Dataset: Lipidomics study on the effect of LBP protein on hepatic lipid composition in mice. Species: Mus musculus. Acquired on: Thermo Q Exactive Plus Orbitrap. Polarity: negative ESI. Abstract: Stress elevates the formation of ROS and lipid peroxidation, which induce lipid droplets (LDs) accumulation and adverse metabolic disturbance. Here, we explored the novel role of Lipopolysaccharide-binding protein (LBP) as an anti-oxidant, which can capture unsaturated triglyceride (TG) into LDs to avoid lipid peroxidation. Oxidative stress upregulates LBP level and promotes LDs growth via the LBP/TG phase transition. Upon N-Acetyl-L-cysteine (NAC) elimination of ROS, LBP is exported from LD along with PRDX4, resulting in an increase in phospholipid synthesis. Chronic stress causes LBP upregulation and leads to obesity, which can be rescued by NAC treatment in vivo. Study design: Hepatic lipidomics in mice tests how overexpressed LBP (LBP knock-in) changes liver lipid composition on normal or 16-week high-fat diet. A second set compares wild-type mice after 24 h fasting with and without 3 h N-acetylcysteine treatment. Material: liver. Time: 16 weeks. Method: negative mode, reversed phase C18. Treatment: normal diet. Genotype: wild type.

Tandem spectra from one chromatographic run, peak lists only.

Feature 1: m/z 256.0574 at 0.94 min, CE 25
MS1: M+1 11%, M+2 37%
89.0227[15.83] | 100.0388[22.08]
101.0227[44.90] | 119.0332[76.27]
124.0056[24.96] | 168.0279[10.86]
196.0229[17.32] | 219.8432[45.80]
220.0807[12.60] | 256.0594[100.00]

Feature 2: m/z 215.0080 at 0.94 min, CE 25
89.0227[2.76] | 101.0227[1.11]
113.0225[1.31] | 119.0332[1.30]
179.0541[1.55] | 215.0078[100.00]

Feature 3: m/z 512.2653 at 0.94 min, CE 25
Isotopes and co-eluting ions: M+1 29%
128.0625[1.02] | 128.0744[0.53]
512.2653[100.00]

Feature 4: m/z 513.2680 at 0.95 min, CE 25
94.9231[0.61] | 135.0295[0.78]
513.2684[100.00]

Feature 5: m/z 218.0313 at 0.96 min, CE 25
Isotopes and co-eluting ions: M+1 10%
88.0387[100.00] | 89.0227[2.65]
128.0337[2.47] | 146.0804[47.58]
218.0328[8.67]

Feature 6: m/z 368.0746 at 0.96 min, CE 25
79.9556[2.80] | 124.0056[100.00]
197.8923[5.74] | 255.8985[5.91]
308.0855[2.82]

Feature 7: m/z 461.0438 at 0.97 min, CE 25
89.0229[3.42] | 92.9265[4.51]
101.0227[4.99] | 118.9289[100.00]
161.0437[12.49] | 179.0547[3.99]
221.0647[7.66] | 267.0736[5.32]
294.9971[20.90] | 377.0828[26.42]

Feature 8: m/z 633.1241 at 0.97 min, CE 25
101.0229[26.29] | 128.9582[29.91]
143.0336[12.92] | 161.0435[100.00]
179.0537[33.86] | 221.0658[16.56]
305.0255[12.68] | 341.1079[17.53]
383.1164[99.66] | 467.0757[36.23]

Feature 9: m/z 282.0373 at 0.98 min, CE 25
102.0178[13.89] | 111.0181[15.83]
112.0218[11.61] | 124.0054[7.59]
150.0403[95.07] | 201.0583[14.49]
214.0471[16.56] | 222.0683[27.15]
244.0637[100.00] | 282.0374[12.57]

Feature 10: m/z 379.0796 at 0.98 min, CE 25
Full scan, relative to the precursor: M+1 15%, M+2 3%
89.0228[26.05] | 97.0276[15.05]
101.0226[43.70] | 113.0231[15.33]
119.0329[16.37] | 143.0336[20.09]
161.0434[100.00] | 179.0544[69.53]
221.0643[53.52] | 379.0808[74.95]

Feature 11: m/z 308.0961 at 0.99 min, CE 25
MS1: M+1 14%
87.0070[2.66] | 124.0056[2.77]
128.0335[100.00]

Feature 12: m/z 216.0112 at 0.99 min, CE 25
89.0228[3.79] | 90.0260[2.95]
102.0262[1.76] | 104.0335[1.92]
114.0261[2.17] | 120.0368[2.03]
144.0074[2.46] | 148.0419[2.05]
180.0574[2.96] | 216.0112[100.00]

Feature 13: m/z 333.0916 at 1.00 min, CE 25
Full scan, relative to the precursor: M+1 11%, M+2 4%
89.0227[100.00] | 110.0229[2.99]
200.0548[4.99] | 243.0603[30.74]

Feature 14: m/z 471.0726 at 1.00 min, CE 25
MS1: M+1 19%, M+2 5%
89.0228[6.28] | 101.0226[12.28]
113.0223[6.27] | 128.0341[7.20]
128.9577[100.00] | 161.0436[43.85]
179.0543[15.17] | 221.0647[30.27]
305.0261[29.20] | 341.1064[6.70]

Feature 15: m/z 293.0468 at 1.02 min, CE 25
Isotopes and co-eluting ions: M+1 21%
89.0228[14.37] | 112.9838[100.00]
113.0224[4.90] | 124.0059[10.98]
157.0105[13.21] | 173.0022[4.48]
220.1465[3.04] | 221.1527[7.93]
236.1037[9.24] | 243.0809[5.08]

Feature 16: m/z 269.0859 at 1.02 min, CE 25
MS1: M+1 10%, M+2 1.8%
89.0227[100.00]

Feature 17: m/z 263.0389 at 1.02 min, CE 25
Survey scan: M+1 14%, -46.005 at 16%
89.0227[100.00] | 99.0071[7.25]
101.0226[14.04] | 112.9863[16.09]
113.0226[9.00] | 119.0332[9.30]
142.9968[33.01] | 147.0658[6.18]
151.0243[28.69] | 173.0073[20.81]

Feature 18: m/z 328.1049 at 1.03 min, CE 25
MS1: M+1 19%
89.0229[14.94] | 101.0225[9.29]
113.0226[6.75] | 119.0331[8.16]
124.0053[7.54] | 148.0419[100.00]
179.0549[4.68] | 222.0670[3.23]
268.0749[3.33] | 284.1585[3.06]

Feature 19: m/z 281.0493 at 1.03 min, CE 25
85.0279[6.12] | 89.0227[33.11]
99.0070[8.13] | 101.0227[36.82]
112.9840[34.84] | 113.0226[17.90]
119.0332[13.95] | 131.0330[6.02]
221.0648[100.00] | 243.0603[12.09]

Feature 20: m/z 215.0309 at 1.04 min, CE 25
89.0226[100.00] | 101.0228[70.18]
119.0330[72.65]

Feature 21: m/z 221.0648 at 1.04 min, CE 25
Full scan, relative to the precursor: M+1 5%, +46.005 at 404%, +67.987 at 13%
83.0121[10.70] | 85.0278[27.51]
87.0072[10.74] | 89.0227[7.45]
99.0070[10.20] | 101.0227[98.00]
113.0226[32.37] | 131.0332[20.85]
161.0438[5.02] | 221.0647[100.00]

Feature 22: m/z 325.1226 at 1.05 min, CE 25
89.0227[67.58] | 112.9839[5.30]
127.0504[4.31] | 135.0290[4.07]
145.0599[100.00] | 151.0248[10.03]
157.0101[51.46] | 157.0340[6.60]
240.9954[4.43] | 267.0717[39.01]

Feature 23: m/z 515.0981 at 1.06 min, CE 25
89.0227[100.00] | 128.8292[8.90]
172.9837[50.40]

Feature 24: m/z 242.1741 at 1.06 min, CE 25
78.9573[16.23] | 89.0227[4.90]
130.0491[4.35] | 152.9939[19.14]
168.0412[54.31] | 171.0046[5.42]
174.0211[2.26] | 181.1578[5.09]
225.1478[14.69] | 242.1742[100.00]

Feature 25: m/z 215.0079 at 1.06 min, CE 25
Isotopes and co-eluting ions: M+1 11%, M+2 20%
214.9591[0.77] | 214.9691[0.50]
215.0079[100.00] | 215.0903[0.57]
215.1259[0.81]

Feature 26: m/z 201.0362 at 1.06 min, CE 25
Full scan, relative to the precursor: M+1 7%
89.0227[100.00] | 201.0362[10.50]

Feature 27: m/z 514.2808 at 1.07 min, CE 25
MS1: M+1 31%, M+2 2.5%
128.5663[1.10] | 514.2806[100.00]

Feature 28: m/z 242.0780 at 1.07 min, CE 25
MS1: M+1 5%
78.9573[10.22] | 89.0226[3.23]
130.0492[2.60] | 152.9941[10.17]
168.0411[35.74] | 171.0043[3.38]
174.0210[1.70] | 181.1582[3.24]
225.1477[10.18] | 242.0780[100.00]

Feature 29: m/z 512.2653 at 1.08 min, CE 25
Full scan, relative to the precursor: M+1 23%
110.9301[0.75] | 112.9837[1.21]
124.0058[1.47] | 128.0637[1.15]
168.0354[0.88] | 191.9923[2.30]
423.9526[0.83] | 454.0748[0.74]
512.2652[100.00]

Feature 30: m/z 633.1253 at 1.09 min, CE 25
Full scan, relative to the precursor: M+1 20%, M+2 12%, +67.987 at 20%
101.0228[20.86] | 128.9582[29.57]
161.0439[81.69] | 172.1148[11.55]
179.0540[23.13] | 341.1076[16.72]
383.1157[100.00] | 467.0754[27.51]

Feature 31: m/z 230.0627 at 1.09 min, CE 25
89.0226[36.33] | 99.9242[2.04]
118.0491[100.00] | 145.0606[2.03]
146.0639[5.02] | 186.0368[6.24]
230.0632[23.10]

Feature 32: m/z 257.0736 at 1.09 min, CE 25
89.0227[42.43] | 104.9521[3.84]
125.0451[10.35] | 127.0495[5.13]
129.0538[12.55] | 145.0599[100.00]
172.9843[5.90] | 195.1370[10.53]
213.1482[10.22] | 257.0757[17.86]

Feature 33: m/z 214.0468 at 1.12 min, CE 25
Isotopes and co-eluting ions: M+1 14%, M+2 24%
78.9573[9.01] | 88.0387[5.02]
102.0175[1.39] | 130.0607[2.37]
130.0857[2.66] | 140.0100[44.04]
146.0641[3.63] | 152.9939[15.82]
197.1165[1.51] | 214.0467[100.00]

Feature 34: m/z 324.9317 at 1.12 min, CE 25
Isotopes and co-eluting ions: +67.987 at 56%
89.0227[100.00] | 112.9839[9.41]
145.0599[39.97] | 157.0100[93.95]
172.9844[7.66] | 267.0709[10.82]

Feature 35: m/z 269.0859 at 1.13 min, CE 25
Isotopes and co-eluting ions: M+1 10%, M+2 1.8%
89.0227[100.00] | 119.0335[2.48]

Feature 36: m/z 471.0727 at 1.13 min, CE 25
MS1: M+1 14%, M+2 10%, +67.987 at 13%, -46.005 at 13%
89.0224[10.99] | 101.0223[7.98]
128.9577[100.00] | 143.0327[7.62]
161.0435[39.62] | 179.0546[11.36]
218.9797[13.21] | 221.0648[22.74]
229.2475[8.03] | 305.0244[21.24]

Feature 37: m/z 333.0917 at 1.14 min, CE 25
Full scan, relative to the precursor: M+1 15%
89.0227[100.00] | 110.0231[2.89]
112.9837[6.94] | 200.0544[5.78]
243.0603[30.49]

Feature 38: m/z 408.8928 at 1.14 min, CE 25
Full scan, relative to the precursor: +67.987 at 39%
89.0228[43.55] | 101.0224[5.10]
112.9837[15.08] | 143.0322[5.20]
157.0099[100.00] | 157.0335[4.72]
172.9839[18.44] | 221.0635[7.26]
289.0535[10.00] | 317.9390[5.08]

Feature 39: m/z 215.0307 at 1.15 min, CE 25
214.9584[0.91] | 215.0079[100.00]
215.1263[0.68]

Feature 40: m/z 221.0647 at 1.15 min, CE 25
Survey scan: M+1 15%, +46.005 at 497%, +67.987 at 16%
83.0121[11.79] | 85.0277[28.12]
87.0069[10.83] | 89.0226[9.39]
99.0068[10.04] | 101.0226[100.00]
113.0227[32.28] | 131.0334[17.50]
148.9896[13.38] | 221.0642[98.34]

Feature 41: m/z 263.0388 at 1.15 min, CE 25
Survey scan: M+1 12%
89.0227[100.00] | 101.0228[8.83]
112.9864[8.40] | 119.0331[4.97]
135.0291[9.72] | 142.9967[21.02]
147.0660[9.25] | 151.0243[24.19]
173.0073[14.84] | 233.0854[5.34]

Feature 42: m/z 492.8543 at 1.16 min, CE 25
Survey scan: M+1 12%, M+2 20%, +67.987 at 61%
89.0227[54.83] | 109.9303[6.38]
112.9838[25.24] | 130.8842[7.11]
157.0100[100.00] | 172.9840[33.35]
229.8550[10.14] | 276.1006[6.99]
408.2798[30.74] | 426.9128[7.12]

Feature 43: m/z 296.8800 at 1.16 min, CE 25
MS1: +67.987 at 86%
110.9407[4.68] | 115.9837[5.65]
117.0539[10.16] | 128.9578[100.00]
145.0601[14.61] | 230.1227[8.89]
235.1699[4.41] | 236.9327[4.66]
253.2164[5.75]

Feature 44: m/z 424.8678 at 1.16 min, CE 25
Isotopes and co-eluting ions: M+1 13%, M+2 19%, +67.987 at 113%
89.0227[100.00] | 101.0228[15.09]
128.9572[14.88] | 161.0438[27.32]
172.9839[79.25] | 179.0538[12.10]
188.9460[11.34] | 221.0651[43.14]
228.7999[15.17] | 267.0703[10.19]

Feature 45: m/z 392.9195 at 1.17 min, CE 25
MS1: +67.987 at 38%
89.0226[38.62] | 112.9839[14.27]
114.0582[5.46] | 127.9883[5.34]
134.9095[4.95] | 157.0100[100.00]
331.8822[5.26]

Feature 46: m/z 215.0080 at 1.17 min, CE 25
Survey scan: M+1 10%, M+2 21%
214.9588[0.85] | 215.0079[100.00]
215.0561[0.63] | 215.1255[0.78]

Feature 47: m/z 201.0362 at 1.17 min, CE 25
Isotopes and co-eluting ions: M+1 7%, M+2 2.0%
89.0227[100.00] | 201.0362[10.74]

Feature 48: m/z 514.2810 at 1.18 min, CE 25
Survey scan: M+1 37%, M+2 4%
128.5667[1.12] | 514.2806[100.00]

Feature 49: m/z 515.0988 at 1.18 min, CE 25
89.0227[100.00] | 172.9832[49.25]
227.7565[42.99] | 263.0065[16.47]
329.6605[16.12] | 357.8108[18.44]
451.4485[18.64]

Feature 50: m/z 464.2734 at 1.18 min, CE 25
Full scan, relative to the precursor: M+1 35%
89.0227[100.00] | 97.8546[3.68]
251.9886[3.63]

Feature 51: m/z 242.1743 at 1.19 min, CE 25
78.9574[20.88] | 88.0385[2.79]
89.0225[4.76] | 130.0598[2.49]
152.9940[23.10] | 168.0412[64.81]
171.0038[6.61] | 181.1581[5.73]
225.1482[13.74] | 242.1741[100.00]

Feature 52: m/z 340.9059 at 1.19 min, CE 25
89.0227[100.00] | 97.0277[27.29]
101.0227[56.84] | 113.0226[32.32]
119.0328[13.67] | 161.0437[41.09]
172.9838[19.31] | 179.0544[16.47]
221.0649[36.91] | 297.2419[12.36]

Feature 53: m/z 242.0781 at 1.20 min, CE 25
78.9573[9.75] | 88.0385[1.01]
89.0227[2.36] | 130.0599[1.23]
152.9936[12.35] | 168.0413[32.79]
171.0046[3.74] | 181.1579[2.02]
225.1483[7.36] | 242.0780[100.00]

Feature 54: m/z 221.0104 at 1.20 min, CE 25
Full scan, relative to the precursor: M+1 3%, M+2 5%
83.0120[4.97] | 85.0278[18.49]
87.0071[5.16] | 99.0070[6.82]
101.0226[60.01] | 113.0227[21.37]
131.0328[12.90] | 145.0600[7.62]
148.9892[11.89] | 221.0100[100.00]

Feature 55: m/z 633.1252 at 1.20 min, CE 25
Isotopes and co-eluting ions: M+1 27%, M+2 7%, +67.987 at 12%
128.9579[64.55] | 161.0435[79.05]
285.0129[26.27] | 321.7202[28.81]
383.1176[100.00]

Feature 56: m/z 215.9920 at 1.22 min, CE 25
89.0228[2.01] | 104.0335[5.21]
132.0107[0.65] | 144.0070[2.17]
148.0422[0.81] | 215.9915[100.00]

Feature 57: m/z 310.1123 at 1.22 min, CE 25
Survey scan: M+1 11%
89.0227[100.00] | 99.0067[3.78]
100.0385[4.61] | 101.0226[10.60]
119.0331[14.28] | 210.1559[2.57]

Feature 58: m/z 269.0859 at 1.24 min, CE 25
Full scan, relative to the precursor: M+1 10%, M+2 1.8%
89.0227[100.00] | 119.0336[2.08]

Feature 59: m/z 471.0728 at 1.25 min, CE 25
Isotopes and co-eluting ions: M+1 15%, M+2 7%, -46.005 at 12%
89.0227[16.86] | 101.0227[11.21]
128.9577[100.00] | 161.0437[35.25]
174.9549[9.78] | 179.0553[11.65]
218.9801[32.57] | 221.0657[19.17]
255.2311[7.84] | 305.0244[26.98]

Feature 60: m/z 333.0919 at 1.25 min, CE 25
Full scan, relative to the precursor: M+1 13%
89.0227[100.00] | 112.9838[9.39]
200.0548[6.03] | 243.0605[35.69]
265.1460[8.31]
